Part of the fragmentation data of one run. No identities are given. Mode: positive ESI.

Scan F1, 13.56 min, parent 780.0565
- (133.0861 660)
- (155.1034 266)
- (161.1205 154)
- (175.1362 169)
- (177.1118 1000)
- (221.1360 537)
- (223.0646 211)
- (225.0426 162)
- (225.0621 196)
- (254.1415 165)
- (299.0572 252)
- (311.1520 157)
- (311.2962 211)
- (313.3084 314)
- (355.0736 403)
- (356.0807 207)
- (357.0702 188)
- (359.0627 157)
- (360.0315 240)
- (371.1055 374)
- (407.0897 235)
- (415.2531 157)
- (458.5205 169)
- (769.0206 221)
- (776.6035 465)
- (777.5497 415)
- (777.6083 839)
- (780.0599 235)

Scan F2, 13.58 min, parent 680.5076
- (115.1162 47)
- (150.1056 44)
- (166.0948 58)
- (211.0660 49)
- (281.1342 44)
- (313.2754 44)
- (337.1020 406)
- (338.1081 77)
- (339.1848 72)
- (355.1335 47)
- (365.1371 1000)
- (366.1439 155)
- (422.2234 47)
- (439.2029 51)
- (489.3838 45)
- (495.2701 451)
- (496.2730 101)
- (551.3273 487)
- (552.3342 181)
- (553.3367 74)
- (607.3959 390)
- (608.3906 87)
- (609.3956 71)
- (635.2614 46)
- (663.4557 82)
- (678.4080 44)
- (678.4628 50)
- (680.5150 45)

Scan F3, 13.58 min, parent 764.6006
- (102.1284 703)
- (174.1566 401)
- (175.1344 469)
- (223.0646 760)
- (250.1236 458)
- (302.1523 463)
- (337.1113 714)
- (338.1029 412)
- (387.2941 417)
- (391.2253 427)
- (417.1371 427)
- (451.3510 500)
- (531.2401 417)
- (552.5334 427)
- (626.4372 417)
- (651.3199 536)
- (701.5038 422)
- (703.2789 443)
- (714.0760 500)
- (729.4854 552)
- (738.4731 417)
- (738.5615 583)
- (760.4924 885)
- (760.9854 1000)
- (761.4915 630)
- (761.5546 510)
- (762.4996 443)
- (762.5509 719)

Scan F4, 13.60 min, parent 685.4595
- (99.0472 414)
- (225.0364 449)
- (235.1301 495)
- (239.0942 596)
- (246.1015 404)
- (262.2491 434)
- (301.2911 480)
- (303.1152 424)
- (304.0607 399)
- (305.0976 434)
- (317.3209 389)
- (355.2732 444)
- (359.0232 404)
- (360.0255 510)
- (363.1669 525)
- (365.1610 530)
- (403.2633 429)
- (440.2109 752)
- (483.3766 409)
- (495.2702 480)
- (512.3566 459)
- (609.4045 465)
- (626.5822 439)
- (627.0311 535)
- (628.8962 1000)
- (631.4243 626)
- (645.3512 439)
- (683.5526 439)

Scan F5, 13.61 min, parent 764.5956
- (102.1254 290)
- (109.1009 332)
- (122.9378 300)
- (168.0444 306)
- (169.0538 384)
- (177.1188 335)
- (201.0753 296)
- (203.1449 313)
- (311.1456 277)
- (313.1740 309)
- (321.2453 326)
- (338.1062 277)
- (344.0067 306)
- (363.1425 290)
- (363.2677 287)
- (365.1336 329)
- (367.2888 319)
- (419.0403 322)
- (459.2218 342)
- (643.4611 306)
- (703.5459 303)
- (707.0589 300)
- (742.3147 287)
- (760.5869 397)
- (760.9949 1000)
- (761.4688 306)
- (761.5177 401)
- (762.5528 342)

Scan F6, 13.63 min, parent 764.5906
- (102.0624 707)
- (102.1312 481)
- (111.1129 453)
- (123.0391 503)
- (124.0481 437)
- (135.0391 558)
- (227.2218 448)
- (235.0346 520)
- (239.1194 575)
- (259.0219 564)
- (284.0202 497)
- (298.9709 547)
- (305.1575 437)
- (309.2927 608)
- (323.1792 530)
- (338.1020 481)
- (452.3117 470)
- (473.3601 470)
- (482.3229 652)
- (601.4438 464)
- (646.2490 486)
- (647.3845 470)
- (706.4700 442)
- (727.4622 558)
- (739.4566 426)
- (761.0020 945)
- (761.4885 1000)
- (763.0806 464)

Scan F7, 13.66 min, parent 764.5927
- (101.0714 658)
- (197.0753 588)
- (199.1404 506)
- (216.1296 551)
- (251.1961 576)
- (289.1469 538)
- (325.0939 519)
- (335.1779 633)
- (351.1443 525)
- (352.1945 595)
- (375.3165 500)
- (379.2238 633)
- (387.1761 519)
- (423.1131 519)
- (423.3526 620)
- (438.1935 532)
- (487.3378 576)
- (567.2250 513)
- (581.5145 671)
- (593.4081 734)
- (648.5558 576)
- (649.4835 532)
- (730.4837 506)
- (746.1095 506)
- (760.9930 500)
- (761.4907 1000)
- (762.5195 930)
- (762.5742 709)

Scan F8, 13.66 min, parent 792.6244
- (99.0817 638)
- (101.0643 525)
- (131.0060 432)
- (167.0259 644)
- (181.1196 506)
- (200.1346 838)
- (249.1481 463)
- (258.9623 438)
- (289.1089 425)
- (335.1399 738)
- (345.2194 681)
- (365.1434 819)
- (368.9947 581)
- (372.1815 482)
- (444.9965 425)
- (447.1921 556)
- (457.2074 425)
- (463.2945 600)
- (538.3174 438)
- (607.3697 456)
- (617.3503 425)
- (665.2756 607)
- (737.4343 638)
- (746.4808 463)
- (789.5658 1000)
- (790.5749 556)

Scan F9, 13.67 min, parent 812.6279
- (101.0924 76)
- (109.1026 107)
- (115.1098 225)
- (117.0925 128)
- (147.0955 79)
- (159.1382 107)
- (168.0042 73)
- (173.1532 1000)
- (174.1567 165)
- (185.1295 86)
- (213.0474 78)
- (214.1538 163)
- (231.1966 215)
- (233.1762 134)
- (249.2059 109)
- (289.2330 148)
- (301.2152 100)
- (307.2503 76)
- (307.7477 73)
- (338.1044 90)
- (347.2830 78)
- (348.2810 74)
- (487.3177 75)
- (491.2720 85)
- (545.3705 96)
- (782.5009 114)
- (809.6063 155)
- (810.5984 139)

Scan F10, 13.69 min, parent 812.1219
- (115.0764 115)
- (115.1124 554)
- (173.1527 1000)
- (173.2252 132)
- (175.1348 471)
- (185.1337 280)
- (186.1205 144)
- (197.0808 115)
- (214.1550 243)
- (231.1925 581)
- (232.1939 164)
- (233.1704 240)
- (251.1860 121)
- (272.1923 116)
- (289.2386 134)
- (290.2379 168)
- (347.2895 162)
- (388.2753 117)
- (471.2172 194)
- (487.3207 145)
- (589.4592 122)
- (603.5334 121)
- (645.2289 114)
- (728.5233 132)
- (809.4921 149)
- (809.5448 138)
- (809.6102 392)
- (810.1135 161)

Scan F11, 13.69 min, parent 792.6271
- (122.0360 815)
- (177.1135 1000)
- (190.0597 656)
- (203.0579 516)
- (222.1600 599)
- (237.1978 554)
- (267.2096 567)
- (297.0512 624)
- (306.1855 529)
- (357.0904 694)
- (365.1426 981)
- (367.1743 675)
- (367.2158 471)
- (376.3141 688)
- (442.1454 459)
- (597.0121 637)
- (602.5079 548)
- (605.5121 465)
- (615.4679 510)
- (674.5540 484)
- (703.3281 567)
- (732.6086 465)
- (734.5449 535)
- (738.3265 459)
- (760.9988 510)
- (789.4410 465)
- (790.0643 605)
- (790.5141 866)

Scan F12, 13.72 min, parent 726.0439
- (117.0884 845)
- (146.1096 354)
- (157.1194 467)
- (160.1478 354)
- (175.1332 929)
- (186.1260 384)
- (209.0802 327)
- (227.1367 268)
- (233.1742 1000)
- (291.1405 339)
- (291.1674 292)
- (291.2126 869)
- (301.1788 330)
- (301.7455 298)
- (311.2213 298)
- (337.1076 339)
- (367.1887 277)
- (429.2812 542)
- (435.3364 292)
- (440.0656 310)
- (448.3048 271)
- (493.8669 292)
- (505.3591 330)
- (545.3709 440)
- (603.4160 322)
- (626.3197 292)
- (722.8588 271)
- (723.5193 322)

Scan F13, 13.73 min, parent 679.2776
- (225.0431 70)
- (299.0659 47)
- (323.2971 65)
- (337.1048 453)
- (338.1129 93)
- (355.0722 95)
- (359.0352 61)
- (365.1359 1000)
- (366.1374 166)
- (367.1387 57)
- (439.2281 52)
- (495.2679 89)
- (551.3292 191)
- (552.3362 51)
- (562.5236 57)
- (607.3872 106)
- (664.4796 42)
- (675.5005 55)
- (675.5929 41)
- (677.3411 54)
- (677.4336 70)

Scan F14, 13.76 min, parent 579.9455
- (96.0908 245)
- (101.0766 140)
- (139.0790 187)
- (173.1509 1000)
- (174.1558 146)
- (176.1348 192)
- (193.0788 187)
- (197.1202 144)
- (199.0912 169)
- (206.0153 139)
- (214.1547 190)
- (219.1010 155)
- (233.1811 501)
- (256.8178 234)
- (263.1973 187)
- (271.1517 155)
- (279.1519 146)
- (305.1589 165)
- (307.1440 176)
- (311.2257 254)
- (343.2128 156)
- (366.1341 139)
- (372.2328 149)
- (387.2665 300)
- (397.2332 151)
- (465.2182 151)
- (577.3233 252)
- (577.5019 149)

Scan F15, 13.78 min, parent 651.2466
- (95.0840 43)
- (102.1289 46)
- (155.0683 50)
- (337.1044 1000)
- (338.1083 234)
- (409.1351 45)
- (423.2356 53)
- (595.0013 44)
- (649.4736 111)

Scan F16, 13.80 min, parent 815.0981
- (103.0104 131)
- (115.0706 180)
- (115.1091 131)
- (117.0901 240)
- (173.1545 1000)
- (174.1551 241)
- (175.1375 205)
- (186.1241 139)
- (191.1669 235)
- (192.1658 133)
- (214.1588 596)
- (229.1432 131)
- (231.1898 338)
- (233.1732 365)
- (273.1668 202)
- (330.7335 137)
- (331.0754 134)
- (371.2355 217)
- (429.2808 139)
- (430.2816 228)
- (543.3767 146)
- (573.5218 133)
- (637.0220 153)
- (781.5479 149)
- (812.0956 288)
- (812.1373 145)
- (812.5986 336)
- (813.0978 224)

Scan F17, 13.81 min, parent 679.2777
- (167.0591 52)
- (193.0815 50)
- (233.1524 53)
- (243.0974 64)
- (273.1483 50)
- (311.2893 66)
- (323.2941 101)
- (337.1045 367)
- (338.1122 102)
- (359.0284 161)
- (365.1347 1000)
- (365.2721 51)
- (366.1357 136)
- (377.3383 51)
- (451.2882 48)
- (460.2223 50)
- (495.2703 108)
- (505.4177 48)
- (551.3255 198)
- (552.3661 50)
- (562.5062 54)
- (564.9883 53)
- (591.2773 68)
- (607.3774 48)
- (615.3335 48)
- (663.4552 61)
- (664.4641 66)
- (677.4127 95)

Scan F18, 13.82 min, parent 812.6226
- (115.1103 319)
- (117.0894 281)
- (159.1368 234)
- (173.1545 1000)
- (174.1539 264)
- (175.1318 182)
- (185.1321 237)
- (214.1568 582)
- (231.1973 428)
- (232.1973 179)
- (233.1735 465)
- (243.1822 235)
- (289.2334 253)
- (307.2480 132)
- (309.2299 104)
- (309.2594 91)
- (328.2711 106)
- (365.1117 92)
- (371.2330 105)
- (371.2564 94)
- (405.3326 133)
- (407.2964 142)
- (412.2067 98)
- (429.2973 189)
- (485.3333 106)
- (583.8423 101)
- (603.4106 100)
- (736.4964 91)

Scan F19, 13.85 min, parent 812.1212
- (115.1110 370)
- (116.1132 160)
- (117.0931 237)
- (173.1539 1000)
- (174.1442 80)
- (175.1323 162)
- (175.1589 107)
- (185.1321 205)
- (231.1961 341)
- (233.1750 389)
- (243.1794 129)
- (258.1682 93)
- (289.2383 95)
- (290.2390 125)
- (291.2159 200)
- (301.2122 95)
- (307.2463 166)
- (311.2167 104)
- (347.2836 108)
- (349.2545 99)
- (371.2340 107)
- (372.2352 81)
- (427.3073 121)
- (429.2897 78)
- (445.3311 89)
- (457.3401 82)
- (465.3372 81)
- (543.3759 89)

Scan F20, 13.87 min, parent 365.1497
- (123.0415 1000)
- (124.0885 469)
- (131.0105 429)
- (163.0418 425)
- (177.0539 425)
- (179.0930 332)
- (199.0550 527)
- (205.0828 420)
- (213.0855 503)
- (221.1173 376)
- (235.0879 464)
- (243.0982 590)
- (245.1236 327)
- (247.1439 512)
- (256.1298 361)
- (284.2866 366)
- (305.2050 390)

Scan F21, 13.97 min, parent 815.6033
- (115.1103 588)
- (117.0893 425)
- (145.0877 171)
- (173.1518 1000)
- (175.1321 294)
- (214.1561 271)
- (231.1923 360)
- (233.1761 233)
- (243.1798 198)
- (251.0313 222)
- (255.1668 195)
- (329.0774 173)
- (347.2832 214)
- (348.2907 175)
- (358.0552 167)
- (425.3188 178)
- (429.2822 313)
- (441.2014 178)
- (450.0763 206)
- (464.3619 165)
- (475.2746 184)
- (485.3442 165)
- (708.4531 175)
- (781.6594 160)
- (812.0551 173)
- (813.0812 254)
- (813.5592 240)
- (813.6090 295)

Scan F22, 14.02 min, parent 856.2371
- (224.0630 268)
- (227.0402 206)
- (240.0978 212)
- (281.0530 189)
- (287.0175 171)
- (299.0635 613)
- (300.0641 279)
- (301.0627 466)
- (341.0174 235)
- (344.9689 181)
- (355.0718 1000)
- (356.0385 183)
- (356.0674 335)
- (357.0642 580)
- (358.0699 234)
- (359.0297 405)
- (359.0626 469)
- (360.0256 391)
- (361.0429 315)
- (371.0977 274)
- (372.1049 249)
- (373.0933 464)
- (374.0874 273)
- (374.1024 364)
- (429.0866 276)
- (430.0852 222)
- (431.0903 294)
- (792.5820 165)

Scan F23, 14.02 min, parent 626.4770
- (115.1199 280)
- (117.0937 305)
- (119.1284 299)
- (144.0750 291)
- (173.1509 1000)
- (175.1315 274)
- (177.1213 266)
- (202.0482 274)
- (231.1959 325)
- (233.1823 322)
- (238.0425 299)
- (241.1419 282)
- (253.1409 342)
- (283.2671 297)
- (303.0742 322)
- (311.1485 339)
- (313.2032 418)
- (323.2886 294)
- (337.0968 359)
- (374.9512 305)
- (380.2655 271)
- (389.2702 277)
- (427.2972 308)
- (570.0649 266)
- (623.0438 381)
- (623.4267 288)
- (624.0463 508)

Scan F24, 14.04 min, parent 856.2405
- (124.0885 160)
- (173.1516 157)
- (217.1033 200)
- (224.0618 319)
- (226.0431 193)
- (231.2004 180)
- (285.0145 252)
- (298.1120 157)
- (299.0614 574)
- (299.1016 150)
- (300.0634 221)
- (301.0630 240)
- (355.0749 531)
- (356.0713 913)
- (357.0704 1000)
- (358.0670 199)
- (359.0685 429)
- (361.0325 453)
- (365.1370 172)
- (371.0987 154)
- (373.0985 220)
- (430.0810 151)
- (431.0876 279)
- (673.5073 159)
- (716.3181 162)
- (797.0505 199)
- (797.6409 151)
- (853.5544 187)

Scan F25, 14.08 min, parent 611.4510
- (113.1294 393)
- (115.1116 452)
- (132.9913 366)
- (133.0864 400)
- (146.9988 369)
- (173.1539 317)
- (193.1244 324)
- (225.0711 345)
- (226.9543 1000)
- (249.2271 321)
- (251.0404 810)
- (271.1198 345)
- (289.1665 359)
- (300.9984 324)
- (313.0152 314)
- (324.2001 324)
- (337.1044 410)
- (355.0736 424)
- (365.1307 307)
- (406.9458 331)
- (425.1580 386)
- (449.3829 310)
- (484.3813 317)
- (504.9602 386)
- (544.4106 314)
- (608.1885 310)
- (608.5309 338)
- (609.2810 379)

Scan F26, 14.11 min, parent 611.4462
- (121.0983 293)
- (149.1078 306)
- (158.9661 355)
- (195.0978 217)
- (200.9542 377)
- (208.8937 220)
- (216.9220 1000)
- (222.0915 260)
- (226.9475 721)
- (227.9554 325)
- (231.0936 228)
- (251.0304 271)
- (251.1789 244)
- (270.9811 293)
- (278.8741 266)
- (293.1414 220)
- (301.1407 209)
- (331.0235 230)
- (333.1711 249)
- (337.1129 797)
- (365.1320 255)
- (375.2036 214)
- (420.3388 214)
- (422.9295 220)
- (435.2287 255)
- (475.1605 217)
- (490.9324 217)
- (588.6948 255)

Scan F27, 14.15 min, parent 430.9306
- (107.0902 44)
- (154.9225 48)
- (158.9345 45)
- (158.9632 1000)
- (161.0187 54)
- (162.0452 62)
- (226.9513 462)
- (227.1074 45)
- (229.0437 43)
- (272.2412 41)
- (273.1067 43)
- (294.9963 41)
- (373.2811 72)
- (393.1608 40)
- (429.2777 108)

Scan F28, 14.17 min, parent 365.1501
- (105.0309 205)
- (158.9632 1000)
- (177.0459 188)
- (225.1001 167)
- (226.9501 974)
- (259.1916 174)
- (313.2142 221)
- (324.3517 205)
- (337.2072 181)
- (348.1814 181)
- (363.1751 267)

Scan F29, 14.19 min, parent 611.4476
- (158.9629 596)
- (173.1532 213)
- (200.9542 723)
- (216.9207 1000)
- (218.9180 266)
- (226.9514 818)
- (241.1041 217)
- (262.2562 264)
- (263.2528 264)
- (268.9599 182)
- (272.9467 330)
- (300.0614 199)
- (310.3103 240)
- (327.3436 230)
- (332.8463 176)
- (336.9319 322)
- (342.8672 240)
- (366.1335 258)
- (410.8452 269)
- (558.9769 191)
- (568.0539 186)
- (588.0259 439)
- (588.3569 471)
- (588.7037 269)
- (589.3813 203)
- (608.4703 197)
- (608.9701 248)
- (609.4362 412)

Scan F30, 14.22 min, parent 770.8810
- (158.9634 111)
- (226.9510 1000)
- (294.9375 52)
- (362.9248 237)
- (430.9153 143)

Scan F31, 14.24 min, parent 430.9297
- (103.1216 48)
- (137.0719 84)
- (158.9629 1000)
- (159.9657 55)
- (226.9534 489)
- (298.1597 75)
- (299.1749 58)
- (311.2901 41)
- (383.2346 155)
- (387.1873 55)
- (428.2897 47)

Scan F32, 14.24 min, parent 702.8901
- (158.9640 176)
- (226.9504 1000)
- (294.9395 61)
- (362.9255 157)
- (430.9167 58)

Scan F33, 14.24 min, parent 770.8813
- (158.9637 197)
- (226.9501 1000)
- (227.9543 57)
- (262.2500 116)
- (362.9260 276)
- (430.9124 152)

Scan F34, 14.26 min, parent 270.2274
- (98.0585 65)
- (124.0877 49)
- (126.0885 69)
- (140.1061 86)
- (167.1182 309)
- (168.1006 334)
- (169.0848 68)
- (169.1036 71)
- (189.1215 40)
- (207.1501 152)
- (224.1269 84)
- (225.1597 1000)
- (226.1625 238)

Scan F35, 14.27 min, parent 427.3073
- (167.1080 119)
- (185.1208 67)
- (196.1124 45)
- (208.0984 44)
- (213.1113 83)
- (238.1422 49)
- (270.1670 62)
- (279.1711 127)
- (280.1558 122)
- (282.1771 42)
- (298.1628 1000)
- (299.1688 139)
- (325.2059 41)
- (336.2252 220)
- (364.2251 52)
- (365.2194 53)
- (381.2838 225)
- (382.2324 474)
- (382.2784 126)
- (383.2296 44)
- (409.2800 168)
- (410.2875 49)
- (425.2789 41)
- (425.3528 78)

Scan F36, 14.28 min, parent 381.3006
- (112.0767 186)
- (126.0908 231)
- (149.0574 44)
- (152.0683 58)
- (157.1329 65)
- (178.0842 86)
- (178.1299 45)
- (180.1061 77)
- (182.1177 67)
- (206.1151 134)
- (208.0934 64)
- (225.1591 204)
- (234.1120 492)
- (235.1128 48)
- (235.1414 55)
- (236.1294 91)
- (263.1374 164)
- (279.1704 195)
- (280.1698 46)
- (291.1702 909)
- (292.1742 92)
- (306.2131 51)
- (308.1997 48)
- (322.2154 47)
- (336.2264 1000)
- (337.2270 181)
- (338.2141 44)

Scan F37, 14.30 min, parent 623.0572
- (247.9311 43)
- (269.9376 60)
- (289.9391 49)
- (290.9319 68)
- (309.9481 43)
- (329.9570 54)
- (331.9547 94)
- (351.9598 128)
- (352.9451 64)
- (393.9680 138)
- (395.9713 57)
- (411.9747 47)
- (413.9725 149)
- (415.9732 98)
- (455.9882 165)
- (475.9907 162)
- (477.9902 355)
- (540.0056 1000)
- (541.0085 146)
- (558.0145 372)
- (559.0201 63)

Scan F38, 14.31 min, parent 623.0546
- (185.9492 47)
- (245.9346 54)
- (269.9356 54)
- (290.9319 76)
- (291.9362 67)
- (292.9238 44)
- (309.9537 59)
- (331.9540 95)
- (333.9494 56)
- (351.9571 85)
- (353.9648 58)
- (354.9391 46)
- (393.9712 271)
- (395.9656 91)
- (411.9843 50)
- (413.9751 211)
- (415.9727 100)
- (416.9790 44)
- (455.9857 201)
- (456.9975 54)
- (457.9893 90)
- (475.9930 185)
- (477.9888 327)
- (478.9922 59)
- (540.0060 1000)
- (541.0137 140)
- (542.0095 44)
- (558.0131 286)

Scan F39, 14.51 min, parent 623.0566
- (125.9908 55)
- (245.9381 41)
- (269.9364 48)
- (289.9431 89)
- (290.9265 56)
- (291.9384 61)
- (311.9453 43)
- (329.9573 41)
- (331.9547 139)
- (351.9592 70)
- (373.9651 78)
- (393.9698 248)
- (413.9762 151)
- (415.9723 154)
- (455.9875 142)
- (457.9835 41)
- (475.9934 185)
- (477.9894 335)
- (540.0061 1000)
- (541.0110 131)
- (558.0156 328)

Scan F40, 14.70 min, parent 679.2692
- (161.0920 56)
- (179.0732 58)
- (181.0778 57)
- (183.0237 73)
- (226.0886 65)
- (241.0189 54)
- (285.0145 77)
- (306.9232 87)
- (325.0309 67)
- (337.1046 725)
- (338.1150 188)
- (339.1139 62)
- (344.9194 65)
- (347.9552 73)
- (365.0833 62)
- (365.1344 1000)
- (366.1394 250)
- (438.9146 54)
- (446.9476 55)
- (451.0363 73)
- (479.0187 59)
- (502.9002 57)
- (553.6992 58)
- (558.8258 62)
- (563.3112 64)
- (571.6843 65)
- (602.2816 68)
- (622.0233 68)

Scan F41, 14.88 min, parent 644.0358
- (237.0776 447)
- (272.9409 424)
- (293.1088 582)
- (316.9954 600)
- (337.1139 447)
- (365.1422 512)
- (379.9121 424)
- (393.9763 530)
- (394.9061 459)
- (396.9081 465)
- (415.1481 653)
- (427.8940 412)
- (433.3969 506)
- (436.8573 388)
- (460.4082 682)
- (462.5640 571)
- (506.8840 471)
- (508.9602 753)
- (510.9369 494)
- (512.9231 483)
- (521.0179 453)
- (548.3076 394)
- (575.7310 429)
- (597.7753 394)
- (602.0274 1000)
- (603.0199 618)
- (615.3223 435)
- (622.0429 488)

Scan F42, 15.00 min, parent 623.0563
- (125.9928 65)
- (269.9372 57)
- (289.9438 68)
- (291.9390 51)
- (331.9550 98)
- (333.9517 41)
- (351.9594 95)
- (353.9542 58)
- (373.9631 45)
- (393.9714 193)
- (395.9670 56)
- (413.9778 163)
- (415.9713 126)
- (455.9891 164)
- (457.9854 57)
- (475.9912 195)
- (477.9889 435)
- (540.0059 1000)
- (541.0095 129)
- (558.0180 352)

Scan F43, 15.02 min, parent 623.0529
- (245.9388 54)
- (269.9348 40)
- (289.9431 47)
- (290.9331 46)
- (291.9396 43)
- (311.9454 41)
- (329.9630 48)
- (331.9541 104)
- (351.9611 111)
- (353.9564 57)
- (393.9698 230)
- (413.9778 128)
- (415.9747 138)
- (455.9864 195)
- (457.9839 59)
- (475.9938 287)
- (477.9892 411)
- (478.9802 49)
- (540.0077 1000)
- (541.0059 114)
- (558.0186 313)

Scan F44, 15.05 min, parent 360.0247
- (105.0342 365)
- (149.0607 198)
- (152.0211 49)
- (163.0766 1000)
- (164.0769 65)
- (175.1092 41)
- (184.9816 42)
- (209.0370 40)
- (215.0274 42)
- (280.9791 42)
- (290.9842 57)
- (303.1136 49)
- (307.9154 48)
- (318.9938 60)
- (328.8043 45)
- (335.3700 41)
- (340.0056 41)
- (344.8525 46)
- (351.8684 89)

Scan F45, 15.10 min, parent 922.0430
- (166.0264 891)
- (279.0582 562)
- (301.8025 680)
- (309.1282 617)
- (315.8357 570)
- (337.1039 1000)
- (514.1570 594)
- (561.3253 625)
- (617.7293 625)
- (621.7067 664)
- (622.0237 859)
- (622.0660 539)
- (648.5338 641)
- (671.6199 578)
- (692.1578 570)
- (796.6075 578)
- (809.3729 539)
- (816.8528 625)
- (830.5802 718)
- (843.3397 523)
- (853.0007 523)
- (854.6736 602)
- (882.6600 609)

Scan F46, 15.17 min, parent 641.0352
- (119.0816 238)
- (275.0811 220)
- (279.0854 185)
- (288.0115 259)
- (292.9890 208)
- (299.1003 172)
- (342.2429 177)
- (342.9446 256)
- (349.1012 210)
- (366.1348 182)
- (386.7868 295)
- (431.3704 318)
- (473.8650 205)
- (485.8340 190)
- (500.7336 197)
- (511.8273 254)
- (518.7170 185)
- (542.6583 220)
- (546.3375 203)
- (551.6738 192)
- (558.0884 205)
- (569.1384 174)
- (585.1116 210)
- (602.0177 1000)
- (622.0073 233)
- (624.9679 280)

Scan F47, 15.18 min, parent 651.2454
- (337.1023 1000)
- (338.1038 132)
- (339.1199 71)
- (446.2107 46)
- (602.0303 56)
- (622.0278 193)

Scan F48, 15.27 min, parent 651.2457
- (189.1079 53)
- (281.1858 50)
- (290.9254 40)
- (337.1062 1000)
- (338.1046 182)
- (339.1143 58)
- (525.1251 47)
- (605.0002 46)
- (622.0289 95)
- (622.0579 127)

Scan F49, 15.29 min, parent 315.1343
- (105.0340 326)
- (149.0589 1000)
- (149.1012 41)
- (150.0640 105)
- (215.7820 60)

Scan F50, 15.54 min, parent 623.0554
- (269.9385 53)
- (287.9503 42)
- (289.9421 68)
- (290.9252 61)
- (331.9535 117)
- (333.9517 43)
- (351.9601 84)
- (353.9564 69)
- (393.9700 250)
- (395.9660 44)
- (413.9769 142)
- (415.9731 141)
- (455.9884 210)
- (457.9820 64)
- (475.9930 260)
- (477.9896 404)
- (540.0059 1000)
- (541.0081 106)
- (558.0168 312)
- (559.0184 61)

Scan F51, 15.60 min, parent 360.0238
- (105.0346 676)
- (149.0620 116)
- (163.0748 1000)
- (164.0075 60)
- (164.0754 58)
- (194.9420 63)
- (209.1847 66)
- (225.9382 67)
- (249.8637 64)
- (267.8041 58)
- (278.9791 70)
- (289.9738 73)
- (290.9774 50)
- (292.9069 51)
- (296.8995 58)
- (297.9853 92)
- (303.9700 56)
- (304.8799 67)
- (305.8703 72)
- (307.8912 64)
- (310.9895 89)
- (319.8996 51)
- (327.1245 49)
- (338.9210 55)
- (346.8224 59)
- (347.0083 64)
- (348.8374 56)
- (355.9437 55)

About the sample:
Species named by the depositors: Colostethus panamansis
MS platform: maXis
Sample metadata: setting: ventral skin; extract: ethyl acetate; medium: R2A broth
Title: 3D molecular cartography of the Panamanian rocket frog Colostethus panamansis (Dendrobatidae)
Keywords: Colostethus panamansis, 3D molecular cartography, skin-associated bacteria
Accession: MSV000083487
